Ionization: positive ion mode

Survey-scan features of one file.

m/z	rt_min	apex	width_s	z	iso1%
659.144	5.47	8.8e1	3	1	40
744.153	5.49	8.8e1	4	-	-
831.164	5.51	8.2e2	3	1	45
493.103	5.51	6.7e2	4	1	27
745.142	5.52	9.7e1	4	-	-
719.161	5.53	1.1e3	3	1	40
515.121	5.53	3.9e2	3	1	28
689.153	5.54	1.4e3	3	1	37
754.197	5.54	1.9e2	4	-	-
801.152	5.57	1.5e2	3	1	42
659.148	5.62	1.4e2	4	-	-
719.164	5.65	2.6e2	4	-	-
801.160	5.67	6.1e2	3	1	43
771.182	5.67	8.9e1	4	-	-
567.132	5.70	1.7e2	3	1	29
689.155	5.72	1.7e3	4	1	34
773.194	5.73	8.8e1	3	-	-
579.094	5.73	5.7e2	4	1	30
771.157	5.75	1.2e2	4	1	41
213.143	5.77	1.4e2	3	-	-
411.015	5.78	2.2e2	3	-	-
557.127	5.84	3.9e2	3	1	36
775.145	5.89	2.7e2	4	1	44
699.138	6.05	3.2e2	4	1	40
469.081	6.05	8.2e1	3	-	-
775.147	6.06	3.1e2	4	1	31
689.153	6.11	2.3e2	6	1	34
690.157	6.14	9.7e1	7	-	-
557.127	6.23	9.8e1	4	-	-
689.158	6.29	1.4e2	4	-	-
399.182	6.32	9.9e1	5	-	-
430.106	6.33	1.1e2	4	-	-
481.288	6.33	1.0e2	3	1	34
761.165	6.41	1.9e3	4	1	39
557.125	6.41	8.7e2	4	1	31
796.199	6.41	4.6e2	4	1	43
801.156	6.41	2.9e2	4	1	45
873.105	6.41	1.1e2	5	1	59
547.249	6.41	1.1e2	3	1	36
764.158	6.41	8.1e1	5	-	-
419.074	6.48	9.7e1	3	-	-
158.962	6.59	1.3e2	165	-	-
599.264	7.01	1.3e2	5	-	-
331.063	7.09	8.4e2	5	-	-
527.118	7.12	5.9e2	5	1	31
710.312	7.17	8.7e2	4	1	73
293.196	7.17	7.0e2	5	-	-
713.320	7.17	2.9e2	4	-	-
294.204	7.17	1.7e2	5	-	-
383.130	7.17	1.5e2	5	-	-
679.386	7.17	1.3e2	4	1	48
266.052	7.17	9.2e1	7	-	-
385.133	7.17	8.6e1	6	-	-
275.185	7.18	9.4e2	5	-	-
351.194	7.18	7.8e2	5	1	21
195.133	7.18	3.0e2	6	1	18
276.194	7.18	2.9e2	5	-	-
364.114	7.18	1.9e2	6	1	33
681.365	7.18	1.5e2	4	1	51
149.133	7.18	1.3e2	5	-	-
715.312	7.18	1.2e2	4	1	42
505.318	7.18	1.1e2	3	-	-
527.118	7.31	3.4e2	5	-	-
165.126	7.53	9.7e1	6	-	-
612.250	7.55	8.6e1	3	-	-
307.074	7.58	1.2e2	7	-	-
195.132	7.60	4.1e2	6	1	17
296.219	7.60	1.7e2	7	1	14
266.052	7.60	1.1e2	7	-	-
714.343	7.61	8.9e2	5	-	-
353.210	7.61	7.5e2	6	-	-
295.211	7.61	7.2e2	6	-	-
715.347	7.61	6.8e2	4	1	36
277.204	7.61	4.7e2	6	-	-
354.218	7.61	2.0e2	6	-	-
685.396	7.61	1.9e2	5	1	42
719.346	7.61	1.6e2	5	-	-
683.415	7.61	1.4e2	5	1	47
507.331	7.61	1.4e2	4	-	-
366.130	7.61	9.4e1	6	-	-
159.118	7.61	8.7e1	6	-	-
177.124	7.61	8.4e1	6	-	-
149.133	7.62	1.5e2	6	-	-
385.146	7.62	1.4e2	7	-	-
213.145	7.62	1.3e2	5	-	-
278.212	7.62	1.3e2	5	-	-
481.285	7.63	8.6e1	7	-	-
598.271	7.64	1.6e2	3	-	-
599.279	7.64	1.1e2	3	-	-
180.142	7.70	1.0e2	6	-	-
269.074	7.70	1.6e2	6	1	24
180.145	7.70	1.1e2	4	1	10
162.136	7.70	1.0e2	6	-	-
482.200	7.71	5.8e2	5	-	-
161.129	7.71	4.7e2	5	-	-
483.205	7.71	3.3e2	6	1	29
197.150	7.71	2.3e2	6	1	18
453.248	7.71	1.7e2	4	1	28
279.081	7.72	1.3e2	7	-	-
271.077	7.72	1.3e2	3	-	-
